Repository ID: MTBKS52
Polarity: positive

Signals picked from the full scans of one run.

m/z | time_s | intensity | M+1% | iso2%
100.014 | 777 | 1.6e1 | - | -
429.316 | 778 | 1.5e1 | - | -
169.977 | 778 | 7.1e0 | - | -
364.330 | 778 | 8.1e0 | - | -
141.004 | 779 | 2.8e1 | - | -
128.959 | 779 | 1.2e1 | - | -
102.131 | 779 | 9.1e0 | - | -
195.991 | 780 | 7.6e0 | - | -
149.028 | 780 | 5.1e0 | - | -
114.021 | 780 | 8.1e0 | - | -
153.984 | 781 | 8.1e0 | - | -
109.524 | 781 | 5.1e0 | - | -
108.022 | 781 | 4.1e0 | - | -
156.992 | 781 | 1.1e1 | - | -
137.971 | 781 | 1.1e1 | - | -
188.981 | 781 | 7.1e0 | - | -
131.536 | 782 | 3.0e0 | - | -
130.967 | 782 | 1.3e1 | - | -
124.960 | 782 | 4.1e0 | - | -
109.024 | 782 | 4.1e0 | - | -
112.265 | 782 | 4.1e0 | - | -
119.960 | 783 | 3.0e0 | - | -
159.973 | 783 | 5.1e0 | - | -
102.515 | 783 | 4.1e0 | - | -
108.520 | 783 | 3.0e0 | - | -
281.872 | 783 | 2.0e0 | - | -
115.968 | 784 | 2.8e1 | - | -
111.937 | 784 | 3.0e0 | - | -
243.890 | 784 | 2.8e1 | - | -
156.996 | 784 | 1.3e1 | - | -
101.011 | 784 | 1.0e1 | - | -
570.463 | 784 | 8.1e0 | - | -
109.975 | 784 | 5.1e0 | - | -
391.286 | 784 | 4.1e0 | - | -
122.970 | 784 | 4.1e0 | - | -
223.997 | 785 | 1.6e1 | - | -
155.979 | 785 | 9.1e0 | - | -
301.143 | 785 | 2.0e0 | - | -
110.019 | 785 | 2.9e1 | - | -
113.968 | 785 | 2.4e1 | - | -
117.963 | 785 | 1.6e1 | - | -
114.975 | 785 | 6.1e0 | - | -
531.257 | 785 | 5.1e0 | - | -
302.967 | 785 | 3.0e0 | - | -
395.361 | 785 | 2.0e0 | - | -
114.512 | 785 | 2.0e0 | - | -
158.969 | 786 | 3.2e1 | - | -
338.289 | 786 | 2.0e1 | - | -
113.019 | 786 | 3.0e1 | - | -
112.519 | 786 | 2.7e1 | - | -
341.357 | 787 | 4.1e0 | - | -
128.957 | 787 | 1.3e1 | - | -
101.512 | 787 | 1.0e1 | - | -
313.918 | 788 | 9.5e0 | - | -
241.890 | 788 | 2.8e1 | - | -
101.070 | 788 | 9.1e0 | - | -
114.016 | 789 | 9.1e0 | - | -
126.970 | 789 | 5.1e0 | - | -
109.519 | 789 | 3.0e0 | - | -
154.998 | 789 | 9.9e0 | - | -
110.851 | 789 | 2.0e0 | - | -
154.969 | 790 | 1.3e1 | - | -
178.997 | 790 | 7.1e0 | - | -
101.969 | 790 | 4.1e0 | - | -
435.257 | 790 | 1.0e1 | - | -
111.975 | 790 | 7.1e0 | - | -
250.870 | 790 | 3.0e0 | - | -
422.385 | 790 | 2.0e0 | - | -
125.968 | 791 | 1.1e1 | - | -
100.967 | 791 | 5.1e0 | - | -
108.018 | 791 | 4.1e0 | - | -
167.993 | 793 | 5.1e0 | - | -
100.013 | 793 | 1.6e1 | - | -
256.916 | 793 | 1.1e1 | - | -
101.510 | 793 | 9.1e0 | - | -
185.991 | 793 | 9.1e0 | - | -
102.093 | 793 | 5.1e0 | - | -
131.531 | 793 | 4.1e0 | - | -
127.974 | 793 | 2.0e0 | - | -
112.521 | 794 | 3.1e1 | - | -
114.018 | 794 | 1.2e1 | - | -
174.962 | 794 | 4.1e0 | - | -
141.963 | 794 | 3.3e1 | - | -
153.965 | 794 | 9.1e0 | - | -
452.393 | 794 | 4.1e0 | - | -
217.114 | 795 | 3.0e0 | - | -
109.963 | 795 | 2.0e0 | - | -
110.526 | 796 | 6.1e0 | - | -
142.997 | 796 | 2.0e1 | - | -
130.968 | 796 | 1.0e1 | - | -
270.597 | 796 | 8.1e0 | - | -
102.035 | 796 | 5.1e0 | - | -
108.964 | 796 | 5.1e0 | - | -
270.101 | 797 | 1.6e1 | - | -
417.251 | 797 | 1.6e1 | - | -
112.988 | 797 | 3.0e0 | - | -
337.281 | 797 | 3.6e1 | - | -
482.413 | 797 | 7.0e0 | - | -
182.973 | 798 | 3.2e1 | - | -
101.074 | 798 | 1.4e1 | - | -
101.010 | 798 | 8.9e0 | - | -
491.175 | 798 | 7.5e0 | - | -
443.327 | 798 | 3.0e0 | - | -
505.259 | 798 | 3.0e1 | - | -
243.889 | 798 | 2.8e1 | - | -
113.020 | 799 | 2.5e1 | - | -
182.967 | 799 | 2.3e1 | - | -
144.988 | 799 | 1.7e1 | - | -
304.979 | 799 | 1.1e1 | - | -
100.962 | 799 | 6.1e0 | - | -
112.083 | 799 | 4.1e0 | - | -
109.526 | 799 | 4.1e0 | - | -
467.278 | 800 | 6.1e0 | - | -
112.518 | 800 | 2.1e1 | - | -
112.970 | 800 | 6.6e0 | - | -
153.953 | 800 | 6.3e0 | - | -
182.197 | 800 | 4.1e0 | - | -
130.009 | 800 | 4.1e0 | - | -
965.536 | 801 | 1.2e1 | - | -
223.994 | 801 | 2.2e1 | - | -
290.609 | 801 | 1.7e1 | - | -
125.968 | 801 | 1.1e1 | - | -
483.281 | 802 | 3.0e1 | - | -
158.967 | 802 | 2.7e1 | - | -
143.961 | 802 | 3.8e1 | - | -
302.982 | 802 | 2.4e1 | - | -
466.265 | 803 | 2.0e1 | - | -
101.507 | 803 | 1.1e1 | - | -
128.957 | 803 | 1.6e1 | - | -
154.965 | 803 | 8.9e0 | - | -
300.974 | 803 | 7.3e0 | - | -
141.003 | 804 | 2.8e1 | - | -
536.193 | 804 | 1.2e1 | - | -
117.965 | 804 | 1.0e1 | - | -
108.963 | 804 | 5.1e0 | - | -
491.138 | 804 | 4.1e0 | - | -
165.992 | 805 | 1.4e1 | - | -
290.619 | 805 | 1.6e1 | - | -
243.892 | 806 | 2.7e1 | - | -
337.275 | 806 | 2.1e1 | - | -
195.998 | 806 | 6.1e0 | - | -
302.978 | 806 | 2.8e1 | - | -
258.912 | 806 | 9.9e0 | - | -
112.972 | 806 | 7.1e0 | - | -
100.012 | 807 | 1.1e1 | - | -
672.541 | 807 | 3.0e0 | - | -
223.993 | 808 | 2.7e1 | - | -
448.267 | 808 | 1.4e1 | - | -
130.970 | 808 | 8.1e0 | - | -
102.131 | 809 | 7.6e0 | - | -
435.268 | 809 | 5.1e0 | - | -
115.969 | 809 | 2.9e1 | - | -
101.072 | 809 | 1.3e1 | - | -
505.259 | 810 | 3.4e1 | - | -
108.965 | 810 | 3.0e0 | - | -
154.966 | 810 | 1.1e1 | - | -
100.014 | 811 | 1.9e1 | - | -
145.958 | 811 | 1.8e1 | - | -
304.979 | 811 | 1.2e1 | - | -
539.203 | 812 | 3.3e1 | - | -
241.889 | 812 | 2.4e1 | - | -
113.962 | 812 | 2.3e1 | - | -
117.959 | 812 | 1.0e1 | - | -
128.954 | 812 | 9.1e0 | - | -
111.521 | 813 | 3.8e1 | - | -
243.887 | 813 | 3.6e1 | - | -
113.017 | 813 | 3.2e1 | - | -
158.967 | 813 | 2.5e1 | - | -
482.409 | 813 | 5.1e0 | - | -
790.609 | 813 | 5.1e0 | - | -
140.997 | 814 | 3.4e1 | - | -
130.967 | 814 | 9.1e0 | - | -
291.617 | 814 | 8.1e0 | - | -
167.989 | 814 | 7.1e0 | - | -
457.248 | 814 | 3.0e0 | - | -
417.257 | 815 | 1.5e1 | - | -
443.334 | 815 | 1.2e1 | - | -
537.203 | 815 | 1.2e1 | - | -
138.986 | 815 | 9.1e0 | - | -
109.520 | 815 | 4.1e0 | - | -
466.266 | 815 | 2.2e1 | - | -
290.617 | 815 | 1.6e1 | - | -
448.274 | 815 | 1.3e1 | - | -
286.916 | 815 | 8.2e0 | - | -
282.909 | 815 | 8.0e0 | - | -
112.521 | 816 | 3.3e1 | - | -
159.971 | 816 | 5.1e0 | - | -
337.275 | 816 | 1.8e1 | - | -
101.960 | 816 | 8.0e0 | - | -
165.994 | 817 | 1.7e1 | - | -
125.972 | 817 | 1.2e1 | - | -
153.959 | 817 | 9.1e0 | - | -
102.507 | 817 | 6.1e0 | - | -
702.561 | 817 | 3.0e0 | - | -
101.012 | 818 | 1.2e1 | - | -
149.027 | 818 | 9.3e0 | - | -
182.963 | 818 | 2.1e1 | - | -
291.615 | 818 | 9.1e0 | - | -
145.954 | 819 | 2.1e1 | - | -
158.971 | 819 | 1.9e1 | - | -
